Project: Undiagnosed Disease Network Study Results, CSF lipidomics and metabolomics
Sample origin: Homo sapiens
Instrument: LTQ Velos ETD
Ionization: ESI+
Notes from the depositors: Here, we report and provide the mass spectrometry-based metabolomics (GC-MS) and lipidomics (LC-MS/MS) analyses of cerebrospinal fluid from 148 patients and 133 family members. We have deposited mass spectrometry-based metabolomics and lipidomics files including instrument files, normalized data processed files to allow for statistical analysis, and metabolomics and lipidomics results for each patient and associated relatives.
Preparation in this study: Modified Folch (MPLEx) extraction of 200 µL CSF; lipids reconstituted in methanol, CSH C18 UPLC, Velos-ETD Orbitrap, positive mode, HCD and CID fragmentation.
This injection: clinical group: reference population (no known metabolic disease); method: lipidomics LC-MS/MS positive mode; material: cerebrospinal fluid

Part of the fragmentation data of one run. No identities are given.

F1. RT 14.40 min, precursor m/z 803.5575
203.107 6.9 / 204.180 5.3 / 219.151 100.0 / 220.146 82.3 / 221.138 16.1 / 561.394 2.4 / 562.332 2.8 / 728.990 2.4 / 729.837 5.9 / 730.475 10.2 /
785.213 10.6 / 786.424 82.6

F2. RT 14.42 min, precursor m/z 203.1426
54.926 9.4 / 65.044 7.0 / 105.071 2.5 / 119.153 33.5 / 121.161 44.6 / 123.037 25.2 / 133.067 77.1 / 142.974 49.1 / 161.074 100.0 / 170.111 14.0 /
175.169 98.9 / 185.169 77.4 / 187.059 4.5 / 188.156 14.2

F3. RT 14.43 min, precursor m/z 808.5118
152.007 9.1 / 153.011 1.0 / 219.174 5.1 / 220.178 3.3 / 221.181 0.6 / 241.157 4.9 / 242.160 2.9 / 243.163 0.5 / 370.174 17.4 / 371.177 16.5 /
372.180 5.4 / 588.341 4.1 / 589.345 12.1 / 590.347 9.6 / 808.514 100.0

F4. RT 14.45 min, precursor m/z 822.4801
300.071 2.6 / 386.058 8.1 / 518.210 8.5 / 548.245 6.5 / 604.206 72.9 / 766.413 100.0

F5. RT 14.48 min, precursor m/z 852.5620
311.895 4.6 / 353.811 4.7 / 387.371 4.1 / 416.234 15.4 / 572.071 5.9 / 591.326 7.5 / 634.268 100.0 / 634.995 5.6 / 721.639 4.6 / 734.756 4.5 /
736.073 11.0 / 737.274 13.5 / 748.025 6.5 / 767.321 12.2 / 768.261 30.7 / 781.009 5.0 / 782.918 12.2 / 783.833 17.0 / 790.417 7.7 / 794.360 11.4 /
795.458 5.0 / 804.546 4.7 / 808.355 9.6 / 810.354 5.4 / 816.539 9.3 / 817.617 5.3 / 834.480 20.0 / 835.676 12.8

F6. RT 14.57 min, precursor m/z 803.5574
203.082 6.4 / 204.187 4.0 / 219.143 100.0 / 220.160 84.0 / 221.107 16.1 / 504.878 3.4 / 561.170 2.4 / 562.303 2.4 / 729.610 4.5 / 730.372 11.5 /
784.835 10.3 / 785.862 16.3 / 786.508 75.4

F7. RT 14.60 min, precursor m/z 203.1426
119.122 4.6 / 142.043 11.3 / 143.153 46.3 / 145.155 18.7 / 147.172 23.8 / 159.966 7.0 / 161.171 100.0 / 162.051 13.2 / 167.106 2.8 / 174.222 16.3 /
187.204 6.4 / 188.195 22.8 / 197.963 6.3

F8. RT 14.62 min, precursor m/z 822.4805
257.213 2.8 / 300.133 2.6 / 370.221 5.8 / 386.138 19.8 / 518.145 7.8 / 548.179 3.4 / 588.312 2.2 / 604.263 100.0 / 679.058 2.7 / 706.322 2.2 /
737.363 5.9 / 762.216 2.3 / 763.492 2.3 / 766.465 49.4 / 786.289 2.5 / 794.543 17.0 / 804.313 5.2 / 805.500 2.1

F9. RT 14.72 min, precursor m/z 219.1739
131.100 3.8 / 147.162 3.6 / 149.150 5.7 / 158.157 7.2 / 159.071 36.6 / 161.204 16.8 / 172.201 21.4 / 173.070 5.0 / 175.036 3.1 / 178.049 4.9 /
181.045 11.5 / 190.158 12.1 / 203.153 100.0

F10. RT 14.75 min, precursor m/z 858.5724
422.159 22.4 / 500.199 22.2 / 508.943 18.0 / 613.250 27.1 / 640.377 30.3 / 705.358 20.3 / 736.390 27.0 / 740.954 36.1 / 742.586 18.7 / 773.286 88.7 /
774.061 64.9 / 776.304 21.7 / 777.027 17.7 / 778.640 18.2 / 781.490 75.1 / 797.903 22.8 / 798.640 44.3 / 800.573 100.0 / 801.472 21.2 / 802.724 34.9 /
814.228 32.6 / 817.746 23.4 / 820.496 17.5 / 822.577 86.3 / 823.686 41.0 / 825.506 19.6 / 840.172 39.2 / 841.450 54.4

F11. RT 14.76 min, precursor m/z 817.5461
179.050 4.8 / 203.124 5.7 / 219.109 100.0 / 235.082 3.7 / 520.005 5.5 / 576.098 6.9 / 632.182 10.0 / 687.575 5.2 / 688.451 20.8 / 742.755 2.9 /
744.304 64.3 / 800.545 2.2

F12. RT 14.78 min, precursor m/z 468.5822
116.076 2.3 / 132.037 16.0 / 135.083 6.8 / 171.037 3.2 / 283.263 4.4 / 329.174 100.0 / 383.051 4.6 / 383.838 3.0 / 408.428 10.1 / 409.096 8.4 /
410.148 11.3 / 411.114 7.8 / 413.099 3.0 / 427.246 3.3 / 432.182 3.1 / 433.257 3.5 / 450.319 11.3 / 451.332 62.1
